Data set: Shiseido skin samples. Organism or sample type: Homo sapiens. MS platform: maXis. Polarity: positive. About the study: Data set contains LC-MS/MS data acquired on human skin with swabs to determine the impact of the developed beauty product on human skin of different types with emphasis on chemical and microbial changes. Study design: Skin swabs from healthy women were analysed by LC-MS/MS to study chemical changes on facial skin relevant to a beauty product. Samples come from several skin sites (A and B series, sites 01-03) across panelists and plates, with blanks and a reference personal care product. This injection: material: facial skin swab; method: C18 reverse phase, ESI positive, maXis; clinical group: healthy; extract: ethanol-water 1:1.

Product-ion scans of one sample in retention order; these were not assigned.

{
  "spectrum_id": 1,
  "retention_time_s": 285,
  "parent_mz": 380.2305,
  "peaks": [[380.228, 758], [378.016, 403], [375.445, 89], [373.434, 95], [371.722, 202], [371.222, 362], [360.017, 285], [354.260, 98], [353.254, 208], [352.251, 999], [351.879, 169], [337.868, 101], [330.883, 151], [306.125, 108], [305.139, 229], [300.165, 89], [287.132, 90], [258.031, 376], [256.264, 388], [242.029, 137], [240.021, 359], [232.980, 92], [230.986, 412], [222.010, 322], [212.971, 486], [194.964, 186], [184.061, 123], [176.953, 359]]
}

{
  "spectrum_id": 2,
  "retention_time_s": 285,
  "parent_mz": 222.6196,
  "peaks": [[218.959, 999], [215.112, 188], [214.117, 526], [212.973, 503], [206.217, 293], [205.110, 654], [202.943, 639], [196.974, 503], [195.073, 683], [193.951, 436], [184.969, 203], [176.951, 496], [168.112, 353], [163.965, 751], [159.970, 743], [119.920, 811], [118.965, 668], [94.957, 135], [88.079, 548]]
}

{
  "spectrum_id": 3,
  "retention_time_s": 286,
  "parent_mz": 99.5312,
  "peaks": [[97.931, 306], [97.015, 298], [88.021, 138], [82.027, 489], [79.017, 999]]
}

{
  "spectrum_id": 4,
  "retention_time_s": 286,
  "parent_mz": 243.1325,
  "peaks": [[243.129, 999], [234.253, 88], [233.119, 294], [232.126, 317], [230.933, 496], [226.161, 46], [226.011, 282], [225.126, 328], [223.121, 404], [222.922, 248], [222.006, 214], [216.908, 484], [216.115, 126], [215.747, 168], [212.975, 454], [211.132, 385], [210.910, 332], [208.022, 271], [206.973, 137], [185.910, 366], [183.060, 141], [182.046, 301], [175.935, 347]]
}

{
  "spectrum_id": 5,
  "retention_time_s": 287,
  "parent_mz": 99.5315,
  "peaks": [[97.025, 422], [96.011, 375], [91.926, 55], [88.022, 999], [81.012, 149], [79.018, 356]]
}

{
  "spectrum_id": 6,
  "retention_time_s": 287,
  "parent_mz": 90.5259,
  "peaks": [[88.024, 951], [79.520, 421], [79.048, 334], [79.020, 999]]
}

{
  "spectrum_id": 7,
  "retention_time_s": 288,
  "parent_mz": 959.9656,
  "peaks": [[959.965, 999], [957.990, 71], [950.938, 39], [940.037, 22], [932.607, 32], [913.552, 26], [883.948, 28], [867.347, 31], [861.474, 28], [858.671, 39], [847.741, 17], [845.649, 28], [835.676, 40], [820.292, 37], [800.435, 16], [753.655, 16], [753.329, 32], [749.922, 15], [711.118, 12], [701.716, 24], [693.240, 25], [663.327, 20], [585.762, 26], [536.732, 39], [533.717, 17], [474.014, 36], [458.107, 24], [430.153, 13]]
}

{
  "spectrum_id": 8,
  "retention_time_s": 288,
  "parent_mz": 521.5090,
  "peaks": [[519.334, 184], [518.813, 71], [513.462, 85], [510.890, 111], [508.494, 89], [507.995, 235], [507.496, 999], [498.990, 105], [498.496, 368], [494.779, 88], [480.480, 89], [471.816, 82], [460.501, 74], [453.959, 81], [451.502, 153], [443.476, 67], [433.941, 68], [424.663, 77], [413.900, 76], [404.477, 106], [391.671, 68], [347.153, 83], [310.926, 126], [299.929, 69], [277.854, 120], [250.081, 75], [133.087, 66], [123.116, 78]]
}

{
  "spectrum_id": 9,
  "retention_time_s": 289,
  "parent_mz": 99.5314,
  "peaks": [[97.028, 518], [97.008, 59], [95.887, 66], [88.022, 999], [87.997, 130], [87.005, 154], [81.110, 45], [79.018, 555]]
}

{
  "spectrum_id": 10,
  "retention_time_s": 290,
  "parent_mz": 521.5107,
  "peaks": [[519.312, 185], [516.996, 84], [516.506, 171], [509.492, 139], [507.997, 327], [507.504, 999], [498.993, 193], [498.498, 416], [493.011, 103], [467.476, 93], [463.256, 109], [454.934, 145], [452.999, 106], [427.823, 85], [424.988, 113], [401.259, 84], [386.469, 97], [377.969, 78], [342.918, 90], [321.923, 90], [305.873, 81], [262.917, 83], [249.011, 132], [188.983, 78], [147.101, 80], [145.034, 80], [142.088, 86], [133.087, 103]]
}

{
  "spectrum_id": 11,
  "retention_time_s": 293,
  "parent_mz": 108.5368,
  "peaks": [[98.876, 91], [97.028, 999], [90.948, 478], [90.917, 67], [88.024, 387], [87.002, 371], [84.957, 430]]
}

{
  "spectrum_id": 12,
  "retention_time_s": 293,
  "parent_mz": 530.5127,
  "peaks": [[528.818, 611], [528.327, 999], [524.841, 130], [518.999, 296], [510.488, 172], [508.531, 224], [507.997, 233], [507.489, 246], [500.480, 175], [500.300, 128], [499.497, 157], [498.997, 385], [498.508, 193], [482.233, 159], [470.074, 140], [455.466, 155], [418.848, 197], [413.260, 127], [386.478, 135], [347.828, 140], [320.913, 126], [261.132, 152], [228.908, 130], [220.165, 130], [217.125, 156], [177.111, 181], [163.111, 136], [89.061, 126]]
}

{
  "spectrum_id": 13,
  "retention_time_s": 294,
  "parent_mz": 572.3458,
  "peaks": [[572.344, 999], [570.348, 54], [569.859, 152], [569.836, 146], [569.339, 115], [551.324, 67], [538.028, 54], [524.796, 69], [521.806, 74], [518.796, 57], [509.160, 63], [455.331, 54], [445.822, 86], [436.494, 61], [419.339, 76], [337.160, 59], [310.915, 56], [302.911, 54], [248.868, 56], [247.081, 94], [223.096, 53], [196.941, 63], [195.109, 66], [147.097, 54], [117.087, 65], [103.083, 82], [103.068, 62], [89.058, 70]]
}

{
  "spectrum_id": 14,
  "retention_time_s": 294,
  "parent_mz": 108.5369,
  "peaks": [[96.014, 397], [90.951, 172], [87.004, 999], [84.952, 43], [79.018, 244]]
}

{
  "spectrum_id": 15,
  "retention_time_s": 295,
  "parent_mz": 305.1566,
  "peaks": [[305.153, 999], [295.168, 162], [294.981, 51], [294.912, 47], [291.207, 86], [286.278, 54], [259.927, 70], [256.824, 21], [254.098, 87], [252.866, 105], [244.123, 60], [243.004, 63], [236.893, 21], [226.895, 78], [225.901, 106], [196.132, 57], [194.912, 85], [180.109, 102], [107.070, 81], [99.888, 17]]
}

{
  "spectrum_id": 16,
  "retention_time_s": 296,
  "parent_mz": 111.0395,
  "peaks": [[100.034, 441], [99.013, 167], [97.029, 33], [88.024, 999], [87.001, 204], [79.018, 206]]
}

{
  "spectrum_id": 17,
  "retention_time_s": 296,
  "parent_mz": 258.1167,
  "peaks": [[258.115, 599], [248.938, 807], [239.144, 692], [236.017, 576], [230.114, 599], [201.182, 876], [150.133, 561], [144.106, 999]]
}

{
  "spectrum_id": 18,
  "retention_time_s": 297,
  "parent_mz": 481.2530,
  "peaks": [[481.250, 999], [479.253, 297], [478.873, 229], [473.754, 197], [471.148, 238], [466.321, 180], [463.318, 177], [461.320, 180], [460.932, 352], [459.487, 180], [452.142, 195], [443.822, 311], [441.845, 245], [438.006, 192], [434.311, 224], [428.886, 185], [425.153, 204], [420.286, 204], [359.991, 243], [352.219, 280], [340.352, 187], [324.858, 233], [315.177, 192], [303.826, 204], [284.206, 255], [179.131, 229], [133.088, 226], [103.074, 226]]
}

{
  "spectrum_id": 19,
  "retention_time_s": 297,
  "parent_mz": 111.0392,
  "peaks": [[97.028, 999], [96.009, 595], [90.003, 589], [87.006, 535], [80.093, 130], [79.018, 529], [74.931, 425]]
}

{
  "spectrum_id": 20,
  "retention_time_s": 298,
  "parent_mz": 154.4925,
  "peaks": [[132.029, 49], [131.972, 999], [106.965, 388]]
}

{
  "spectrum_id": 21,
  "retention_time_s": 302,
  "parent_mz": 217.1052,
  "peaks": [[217.104, 999], [198.961, 143], [195.954, 133], [194.941, 108], [194.908, 22], [189.122, 91], [178.933, 83], [174.968, 110], [118.934, 23], [105.035, 147]]
}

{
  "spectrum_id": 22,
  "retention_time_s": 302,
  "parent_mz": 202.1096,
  "peaks": [[202.109, 747], [189.110, 146], [170.962, 699], [166.961, 755], [159.975, 999], [131.019, 796]]
}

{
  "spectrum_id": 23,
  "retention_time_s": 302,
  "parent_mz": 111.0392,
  "peaks": [[100.036, 372], [97.029, 237], [88.023, 999], [87.002, 172], [79.018, 645]]
}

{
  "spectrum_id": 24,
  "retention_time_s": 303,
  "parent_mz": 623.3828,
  "peaks": [[623.379, 999], [621.412, 231], [620.888, 59], [620.415, 67], [617.728, 45], [590.762, 44], [562.826, 47], [538.797, 43], [535.782, 38], [529.558, 48], [524.793, 58], [523.787, 37], [512.723, 37], [491.293, 37], [438.852, 35], [431.361, 54], [390.358, 45], [360.412, 39], [359.408, 44], [358.896, 44], [351.359, 39], [312.030, 48], [289.186, 36], [289.048, 36], [281.930, 37], [147.099, 37], [133.086, 46], [103.074, 55]]
}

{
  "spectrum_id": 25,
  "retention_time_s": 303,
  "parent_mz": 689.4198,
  "peaks": [[689.417, 999], [687.913, 53], [687.442, 128], [686.941, 98], [637.714, 45], [611.212, 59], [603.327, 52], [565.791, 51], [549.084, 53], [547.764, 64], [538.799, 45], [513.281, 46], [479.443, 50], [477.348, 47], [441.811, 44], [431.919, 53], [417.834, 47], [346.216, 53], [341.120, 58], [340.891, 52], [221.080, 45], [209.134, 42], [201.097, 42], [177.113, 53], [147.099, 55], [117.110, 51], [103.074, 77], [101.056, 54]]
}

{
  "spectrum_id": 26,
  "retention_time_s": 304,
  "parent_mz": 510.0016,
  "peaks": [[507.997, 344], [507.894, 92], [507.492, 999], [507.288, 92], [501.987, 127], [500.478, 106], [498.986, 111], [498.488, 821], [492.793, 91], [489.992, 151], [485.440, 123], [478.471, 93], [451.493, 126], [395.899, 97], [353.199, 103], [321.936, 196], [247.092, 94], [235.086, 102], [233.118, 98], [161.121, 131], [148.102, 92], [133.090, 103], [117.090, 270], [103.075, 255], [95.010, 92], [83.051, 111]]
}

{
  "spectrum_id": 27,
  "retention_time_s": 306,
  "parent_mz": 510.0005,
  "peaks": [[508.494, 93], [507.993, 260], [507.571, 87], [507.496, 999], [499.994, 86], [498.988, 186], [498.499, 369], [490.822, 87], [468.176, 88], [451.499, 236], [442.501, 107], [434.952, 87], [407.357, 107], [395.482, 92], [370.870, 104], [333.227, 84], [267.169, 100], [260.122, 83], [248.915, 88], [247.930, 105], [246.925, 87], [199.093, 139], [171.026, 85], [147.106, 103], [118.092, 107], [117.093, 252], [103.083, 118], [103.073, 138]]
}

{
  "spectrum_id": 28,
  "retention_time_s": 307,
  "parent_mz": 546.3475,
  "peaks": [[543.373, 697], [525.788, 612], [521.319, 659], [513.311, 612], [508.032, 557], [506.825, 906], [500.121, 852], [492.794, 659], [454.823, 767], [417.257, 650], [416.281, 798], [414.121, 557], [406.901, 550], [392.841, 999], [381.362, 596], [341.224, 783], [335.856, 689], [315.339, 728], [306.895, 744], [301.094, 736], [297.195, 620], [287.113, 635], [254.875, 650], [227.135, 573], [191.124, 705], [189.041, 674], [132.105, 542], [103.079, 705]]
}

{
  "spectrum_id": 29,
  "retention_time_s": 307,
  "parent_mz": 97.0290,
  "peaks": [[87.003, 999]]
}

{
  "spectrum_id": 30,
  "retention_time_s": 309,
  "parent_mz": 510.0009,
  "peaks": [[508.307, 68], [508.023, 79], [507.498, 999], [507.184, 70], [507.014, 81], [506.821, 80], [498.986, 100], [498.496, 152], [490.114, 75], [481.796, 88], [480.481, 85], [480.291, 138], [476.450, 90], [468.777, 60], [453.944, 91], [442.486, 69], [416.855, 77], [414.482, 59], [378.975, 59], [354.787, 83], [331.808, 79], [317.960, 69], [234.100, 65], [199.022, 63], [181.110, 70], [173.998, 68], [123.047, 68], [97.064, 62]]
}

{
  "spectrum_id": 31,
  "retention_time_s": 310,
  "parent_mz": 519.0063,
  "peaks": [[517.329, 112], [516.314, 108], [511.019, 72], [510.006, 88], [508.000, 337], [507.496, 581], [504.611, 82], [499.494, 82], [498.988, 144], [498.491, 999], [496.956, 76], [480.508, 80], [468.827, 80], [434.943, 77], [433.924, 85], [433.493, 73], [420.706, 74], [408.785, 94], [406.436, 98], [395.481, 146], [375.927, 72], [366.818, 71], [363.244, 80], [360.940, 78], [269.922, 72], [263.917, 79], [257.137, 74], [147.102, 79]]
}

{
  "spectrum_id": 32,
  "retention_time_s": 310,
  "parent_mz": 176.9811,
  "peaks": [[176.981, 999], [174.985, 98], [172.970, 180], [159.967, 111], [158.976, 105], [149.060, 81], [144.028, 19], [142.977, 16], [140.959, 119], [133.079, 94], [125.009, 127], [124.975, 187]]
}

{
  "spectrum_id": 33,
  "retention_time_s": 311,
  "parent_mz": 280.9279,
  "peaks": [[279.252, 251], [279.196, 393], [273.178, 379], [272.912, 421], [271.924, 734], [270.911, 616], [269.928, 994], [269.721, 128], [268.936, 544], [251.910, 336], [251.077, 668], [230.927, 469], [227.898, 483], [222.084, 540], [215.887, 308], [213.153, 241], [211.966, 838], [202.949, 999], [198.907, 398], [194.911, 308], [193.949, 578], [188.911, 407], [184.941, 880], [176.897, 317], [146.039, 492], [131.001, 611], [121.101, 365], [99.045, 606]]
}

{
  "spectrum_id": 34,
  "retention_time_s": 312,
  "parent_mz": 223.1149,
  "peaks": [[223.115, 249], [219.986, 63], [214.006, 66], [212.110, 333], [210.766, 70], [204.099, 92], [204.018, 999], [203.101, 205], [188.974, 72], [188.016, 91], [187.013, 185], [186.007, 735], [183.175, 457], [176.095, 105], [176.025, 360], [173.983, 86], [167.998, 311], [166.178, 90], [161.985, 102], [158.016, 405], [157.969, 82], [142.015, 62], [140.001, 497], [121.990, 106], [109.116, 101], [109.101, 222], [97.098, 67], [95.087, 225]]
}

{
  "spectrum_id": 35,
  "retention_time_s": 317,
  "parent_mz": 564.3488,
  "peaks": [[564.353, 999], [562.368, 105], [561.832, 123], [561.346, 133], [549.339, 64], [547.343, 72], [540.679, 93], [537.430, 78], [531.773, 70], [526.796, 68], [500.438, 90], [491.279, 64], [463.286, 71], [408.234, 64], [407.291, 82], [389.903, 76], [372.880, 82], [367.207, 71], [350.387, 108], [298.149, 64], [275.146, 65], [253.070, 67], [244.910, 89], [221.065, 74], [209.127, 82], [191.134, 91], [161.115, 79], [103.076, 117]]
}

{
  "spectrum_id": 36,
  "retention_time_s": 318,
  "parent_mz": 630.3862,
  "peaks": [[630.385, 999], [627.376, 100], [623.407, 143], [610.804, 97], [592.760, 85], [578.403, 102], [570.050, 162], [565.276, 91], [531.297, 93], [528.823, 85], [526.288, 189], [508.138, 160], [441.896, 134], [438.852, 149], [436.493, 87], [435.819, 159], [405.473, 170], [396.844, 87], [352.870, 104], [305.830, 115], [193.079, 96], [189.108, 91], [183.182, 130], [161.111, 126], [134.092, 130], [131.068, 112], [117.094, 104], [110.995, 97]]
}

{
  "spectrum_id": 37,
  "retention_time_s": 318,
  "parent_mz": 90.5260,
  "peaks": [[90.525, 500], [88.026, 999], [79.018, 459]]
}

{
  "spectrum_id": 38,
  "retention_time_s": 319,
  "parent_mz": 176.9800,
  "peaks": [[176.980, 999], [174.982, 130], [159.978, 156], [158.965, 127], [156.990, 159], [154.972, 189], [140.960, 172], [138.951, 105]]
}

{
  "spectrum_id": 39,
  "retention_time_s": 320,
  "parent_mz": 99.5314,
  "peaks": [[97.030, 403], [91.031, 105], [88.024, 999], [86.018, 130], [82.986, 21], [80.017, 116], [79.018, 183]]
}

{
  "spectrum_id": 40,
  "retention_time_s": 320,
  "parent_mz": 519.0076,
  "peaks": [[519.002, 149], [517.307, 144], [516.517, 62], [514.378, 42], [510.505, 62], [508.504, 75], [507.496, 999], [505.124, 44], [498.491, 355], [493.448, 43], [490.324, 46], [451.986, 47], [451.477, 41], [441.860, 38], [432.815, 59], [410.377, 39], [395.487, 85], [311.699, 49], [311.183, 39], [303.194, 41], [297.199, 41], [282.688, 44], [249.003, 62], [232.923, 44], [177.109, 53], [130.054, 52], [104.078, 40], [81.086, 40]]
}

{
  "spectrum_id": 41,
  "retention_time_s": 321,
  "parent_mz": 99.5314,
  "peaks": [[97.029, 790], [91.950, 35], [88.022, 999], [79.017, 601]]
}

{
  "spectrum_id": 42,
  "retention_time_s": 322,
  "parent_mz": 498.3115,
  "peaks": [[498.306, 999], [494.873, 315], [493.305, 308], [462.833, 346], [458.320, 270], [453.807, 322], [440.841, 397], [433.228, 270], [424.834, 287], [419.838, 322], [417.975, 308], [415.798, 301], [413.784, 380], [399.858, 274], [394.679, 315], [390.842, 281], [386.878, 500], [358.160, 274], [299.185, 277], [279.152, 311], [251.918, 263], [231.135, 318], [177.108, 654], [147.107, 418], [117.089, 438], [111.044, 277], [103.074, 270], [89.069, 363]]
}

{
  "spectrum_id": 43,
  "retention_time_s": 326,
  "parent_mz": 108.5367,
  "peaks": [[98.017, 468], [88.027, 430], [87.002, 999]]
}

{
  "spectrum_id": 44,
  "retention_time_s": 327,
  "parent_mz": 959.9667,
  "peaks": [[959.970, 999], [958.023, 43], [957.981, 77], [956.980, 36], [942.535, 50], [942.117, 27], [938.984, 35], [936.011, 46], [914.890, 34], [891.569, 41], [831.535, 28], [821.485, 77], [796.549, 47], [777.596, 39], [768.795, 38], [750.784, 50], [700.204, 33], [679.063, 39], [576.746, 89], [534.280, 63], [529.155, 43], [522.322, 43], [459.089, 31], [434.206, 43], [415.232, 38], [354.876, 49], [311.118, 43], [268.907, 58]]
}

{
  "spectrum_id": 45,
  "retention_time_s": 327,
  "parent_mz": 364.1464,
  "peaks": [[360.146, 210], [359.140, 976], [345.115, 168], [344.972, 164], [344.876, 159], [343.166, 276], [343.126, 164], [342.131, 308], [341.994, 193], [341.131, 999], [323.887, 176], [323.114, 202], [319.164, 166], [318.916, 142], [310.867, 202], [300.896, 187], [290.338, 147], [274.899, 166], [264.919, 140], [262.839, 264], [202.111, 140], [197.992, 230], [195.123, 149], [192.882, 204], [190.953, 151], [172.944, 298], [154.934, 145], [85.103, 168]]
}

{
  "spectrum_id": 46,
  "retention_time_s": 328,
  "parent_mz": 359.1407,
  "peaks": [[359.140, 520], [343.128, 48], [342.132, 92], [341.130, 999], [339.153, 50], [323.883, 49], [323.116, 107], [308.918, 67], [306.124, 54], [305.180, 55], [297.904, 59], [271.917, 79], [264.137, 57], [262.914, 48], [261.172, 90], [253.912, 48], [249.124, 47], [246.096, 67], [243.171, 50], [235.904, 54], [230.931, 83], [226.899, 47], [203.028, 48], [190.953, 182], [174.099, 52], [172.946, 63], [136.922, 92], [124.078, 58]]
}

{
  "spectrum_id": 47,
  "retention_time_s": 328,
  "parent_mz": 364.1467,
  "peaks": [[364.149, 90], [362.196, 114], [360.150, 236], [359.148, 999], [356.208, 143], [349.139, 100], [345.127, 106], [342.161, 106], [342.135, 161], [341.131, 598], [336.868, 153], [327.363, 147], [315.893, 101], [305.120, 107], [300.890, 86], [272.826, 86], [262.906, 135], [249.014, 120], [243.031, 101], [242.840, 133], [232.923, 103], [230.950, 86], [190.950, 629], [156.955, 100], [154.934, 142], [136.922, 182], [99.005, 172], [98.045, 90]]
}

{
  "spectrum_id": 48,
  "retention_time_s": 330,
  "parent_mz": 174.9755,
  "peaks": [[174.974, 999], [172.967, 112], [156.958, 96], [154.956, 117], [154.082, 86], [146.034, 100], [138.951, 122], [137.947, 112], [125.987, 71], [120.952, 87]]
}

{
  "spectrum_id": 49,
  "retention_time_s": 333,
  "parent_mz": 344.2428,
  "peaks": [[342.282, 110], [342.190, 272], [341.179, 182], [331.207, 167], [329.892, 196], [328.243, 175], [326.164, 131], [325.256, 95], [297.911, 215], [286.869, 106], [283.899, 218], [240.098, 139], [223.066, 163], [205.160, 148], [197.186, 122], [185.049, 137], [163.109, 163], [148.062, 999], [143.032, 154], [131.048, 237], [130.049, 317], [102.055, 190]]
}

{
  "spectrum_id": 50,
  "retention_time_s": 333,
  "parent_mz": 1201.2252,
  "peaks": [[1170.343, 135], [1139.199, 164], [1138.641, 72], [1108.980, 46], [1094.002, 181], [1085.675, 114], [1037.067, 118], [1028.479, 175], [1017.555, 81], [1009.459, 107], [1002.765, 63], [984.161, 46], [945.442, 42], [944.003, 83], [943.947, 129], [932.123, 52], [922.472, 96], [917.957, 155], [873.064, 186], [721.643, 140], [576.254, 77], [496.866, 39], [384.470, 42], [283.220, 85], [281.225, 599], [280.308, 223], [280.224, 999], [213.130, 39]]
}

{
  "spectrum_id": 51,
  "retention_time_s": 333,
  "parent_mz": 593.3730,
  "peaks": [[593.364, 999], [583.899, 180], [573.767, 157], [559.398, 159], [550.139, 178], [548.784, 180], [508.816, 145], [497.319, 204], [495.277, 134], [480.828, 202], [459.310, 160], [421.142, 159], [419.468, 277], [379.873, 193], [373.228, 157], [368.880, 185], [362.875, 164], [340.387, 172], [329.886, 181], [325.837, 168], [305.841, 233], [299.906, 187], [284.726, 187], [279.218, 138], [239.149, 191], [199.060, 176], [134.088, 136], [131.107, 306]]
}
